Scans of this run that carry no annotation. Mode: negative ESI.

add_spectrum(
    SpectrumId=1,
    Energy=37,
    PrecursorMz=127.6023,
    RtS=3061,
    ms2=[(98.0168, 15), (89.0693, 15), (71.0601, 100)]
)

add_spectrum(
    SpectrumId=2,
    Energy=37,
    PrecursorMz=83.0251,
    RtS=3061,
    ms2=[(83.0252, 100), (76.0043, 9), (56.6117, 9)]
)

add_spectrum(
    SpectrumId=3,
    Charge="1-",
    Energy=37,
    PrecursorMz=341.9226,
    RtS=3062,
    ms2=[(254.8182, 1), (126.9052, 100)]
)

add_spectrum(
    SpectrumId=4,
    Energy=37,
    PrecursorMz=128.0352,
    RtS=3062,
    ms2=[(128.0356, 100), (109.0512, 12), (106.5117, 11), (98.4806, 11), (77.8008, 12), (75.7763, 13), (55.3191, 10), (53.4104, 12)]
)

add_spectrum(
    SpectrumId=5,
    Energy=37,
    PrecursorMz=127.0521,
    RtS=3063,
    ms2=[(126.9051, 100)]
)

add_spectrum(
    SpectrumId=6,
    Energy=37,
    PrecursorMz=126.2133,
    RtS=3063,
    ms2=[(126.2102, 100), (82.6678, 42), (63.1692, 42)]
)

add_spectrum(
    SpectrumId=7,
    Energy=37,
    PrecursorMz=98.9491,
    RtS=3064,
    ms2=[(98.9491, 100), (82.9543, 4)]
)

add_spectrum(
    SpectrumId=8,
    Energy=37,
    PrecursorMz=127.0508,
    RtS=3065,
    ms2=[(126.9052, 100)]
)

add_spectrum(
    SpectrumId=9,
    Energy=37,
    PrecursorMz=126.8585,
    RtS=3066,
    ms2=[(126.9050, 100)]
)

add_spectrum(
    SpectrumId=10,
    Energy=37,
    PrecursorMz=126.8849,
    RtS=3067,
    ms2=[(127.0486, 1), (126.9052, 100)]
)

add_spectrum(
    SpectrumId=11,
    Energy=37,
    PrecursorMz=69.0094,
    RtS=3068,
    ms2=[(69.0094, 100), (64.3345, 49), (57.9574, 47), (55.7352, 51)]
)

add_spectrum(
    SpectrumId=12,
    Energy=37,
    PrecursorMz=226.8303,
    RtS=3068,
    ms2=[(226.8305, 100), (154.1615, 2), (104.8854, 2), (99.9258, 60)]
)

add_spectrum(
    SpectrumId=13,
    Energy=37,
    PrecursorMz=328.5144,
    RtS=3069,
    ms2=[(126.9050, 100)]
)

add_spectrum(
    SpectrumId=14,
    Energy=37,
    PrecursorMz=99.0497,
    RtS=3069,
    ms2=[(82.9541, 100)]
)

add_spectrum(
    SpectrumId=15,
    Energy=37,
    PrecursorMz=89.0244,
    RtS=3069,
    ms2=[(89.0241, 100), (60.7645, 33)]
)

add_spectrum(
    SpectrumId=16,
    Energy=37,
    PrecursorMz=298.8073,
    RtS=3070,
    ms2=[(187.3808, 12), (132.8990, 11), (126.9051, 100), (89.5664, 13), (71.1242, 52), (70.1006, 11), (50.5758, 12)]
)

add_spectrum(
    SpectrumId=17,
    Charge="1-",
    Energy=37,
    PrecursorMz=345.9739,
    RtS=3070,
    ms2=[(277.2693, 11), (149.1246, 12), (100.9462, 100), (72.3050, 21), (62.1368, 11)]
)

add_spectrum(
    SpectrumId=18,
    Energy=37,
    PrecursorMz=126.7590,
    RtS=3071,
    ms2=[(126.9051, 100)]
)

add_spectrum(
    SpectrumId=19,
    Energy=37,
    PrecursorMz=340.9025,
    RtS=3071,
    ms2=[(263.0561, 5), (204.1164, 6), (126.9051, 100), (78.0265, 4)]
)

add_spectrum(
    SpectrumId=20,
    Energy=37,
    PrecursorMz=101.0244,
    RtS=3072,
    ms2=[(84.9513, 100)]
)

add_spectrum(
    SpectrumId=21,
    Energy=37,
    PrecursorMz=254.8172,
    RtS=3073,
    ms2=[(254.8178, 12), (126.9052, 100)]
)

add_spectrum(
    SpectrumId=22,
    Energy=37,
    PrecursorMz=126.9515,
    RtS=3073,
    ms2=[(127.0498, 1), (126.9051, 100)]
)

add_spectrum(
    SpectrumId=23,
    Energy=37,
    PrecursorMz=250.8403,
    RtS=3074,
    ms2=[(250.8403, 12), (159.9719, 5), (123.0813, 5), (100.9463, 100)]
)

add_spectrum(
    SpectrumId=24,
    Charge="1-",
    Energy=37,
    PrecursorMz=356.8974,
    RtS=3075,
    ms2=[(254.8177, 1), (126.9051, 100), (71.3463, 1)]
)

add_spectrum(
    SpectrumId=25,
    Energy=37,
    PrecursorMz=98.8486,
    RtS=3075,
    ms2=[(82.9543, 100)]
)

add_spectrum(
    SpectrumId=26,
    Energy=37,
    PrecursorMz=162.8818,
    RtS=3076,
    ms2=[(133.9687, 41), (129.4778, 47), (126.9051, 100), (106.9896, 40), (64.2047, 49), (63.2999, 39)]
)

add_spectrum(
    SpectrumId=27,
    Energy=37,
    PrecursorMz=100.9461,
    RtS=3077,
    ms2=[(100.9462, 100), (84.9513, 5)]
)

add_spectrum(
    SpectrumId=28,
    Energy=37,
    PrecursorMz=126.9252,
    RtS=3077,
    ms2=[(127.0494, 1), (126.9051, 100)]
)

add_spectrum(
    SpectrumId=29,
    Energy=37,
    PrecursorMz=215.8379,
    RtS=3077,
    ms2=[(215.8378, 100), (126.9052, 49), (69.8928, 4), (69.0476, 4)]
)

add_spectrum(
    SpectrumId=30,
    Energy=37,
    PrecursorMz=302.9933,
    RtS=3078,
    ms2=[(174.5728, 5), (151.6068, 4), (149.6722, 5), (133.1475, 4), (126.9051, 100), (110.6916, 4), (101.3481, 5), (83.3962, 5), (80.6671, 4), (72.5922, 7), (58.9694, 4), (57.6530, 5), (52.3055, 4), (52.0852, 4)]
)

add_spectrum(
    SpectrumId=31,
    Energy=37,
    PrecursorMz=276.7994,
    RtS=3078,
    ms2=[(276.7994, 77), (126.9051, 100)]
)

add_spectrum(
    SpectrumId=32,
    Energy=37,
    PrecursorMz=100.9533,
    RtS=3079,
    ms2=[(84.9511, 100)]
)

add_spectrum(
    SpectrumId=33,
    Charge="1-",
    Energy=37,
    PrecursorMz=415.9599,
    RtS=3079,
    ms2=[(248.6087, 3), (168.8335, 3), (126.9052, 100), (52.6327, 3), (50.6484, 2)]
)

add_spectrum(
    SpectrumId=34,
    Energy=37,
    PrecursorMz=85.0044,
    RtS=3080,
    ms2=[(85.0044, 100), (75.3175, 7), (75.0937, 6), (74.6330, 6), (72.6111, 10), (71.5508, 7), (59.7701, 7)]
)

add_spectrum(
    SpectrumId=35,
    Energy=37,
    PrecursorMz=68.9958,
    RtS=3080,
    ms2=[(68.9959, 100), (64.2800, 24)]
)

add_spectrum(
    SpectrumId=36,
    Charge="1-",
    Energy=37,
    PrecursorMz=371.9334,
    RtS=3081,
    ms2=[(126.9053, 100), (70.9866, 2)]
)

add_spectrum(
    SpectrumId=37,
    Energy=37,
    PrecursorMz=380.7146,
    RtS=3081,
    ms2=[(380.7151, 12), (126.9051, 100)]
)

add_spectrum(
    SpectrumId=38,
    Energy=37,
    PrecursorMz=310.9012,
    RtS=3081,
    ms2=[(264.4049, 18), (126.9051, 100), (113.4553, 17), (87.3460, 20), (84.0374, 18), (65.8008, 21), (62.5824, 18), (50.0851, 17)]
)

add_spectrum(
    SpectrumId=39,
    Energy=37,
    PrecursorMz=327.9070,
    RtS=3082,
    ms2=[(254.8182, 1), (126.9052, 100)]
)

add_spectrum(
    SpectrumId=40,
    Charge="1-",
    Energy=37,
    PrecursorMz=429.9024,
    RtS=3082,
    ms2=[(343.3142, 3), (302.3331, 3), (126.9053, 100), (82.1180, 3), (81.0119, 2), (70.0981, 3), (57.0677, 3)]
)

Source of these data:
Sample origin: Mus musculus
Mass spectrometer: Thermo Q Exactive Plus Orbitrap
Study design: Primary hepatocytes from GLS2 knockout and wild-type mice were compared after a glutamine-free period and 60 min of glutamine resupply. The aim was to find metabolite features altered by GLS2 loss and to test a retention time prediction model for identifying them.
Run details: genotype: wild type; material: primary hepatocytes; treatment: 5 mM glutamine resupply after glutamine-free medium; time: 60 min after glutamine; chromatography: Other; HILICpak VT50 2D column (150 mm x 2.0 mm, 5 µm particle size, Shodex, Japan)
Title: GLS2KO vs WT mouse hepatocytes
Repository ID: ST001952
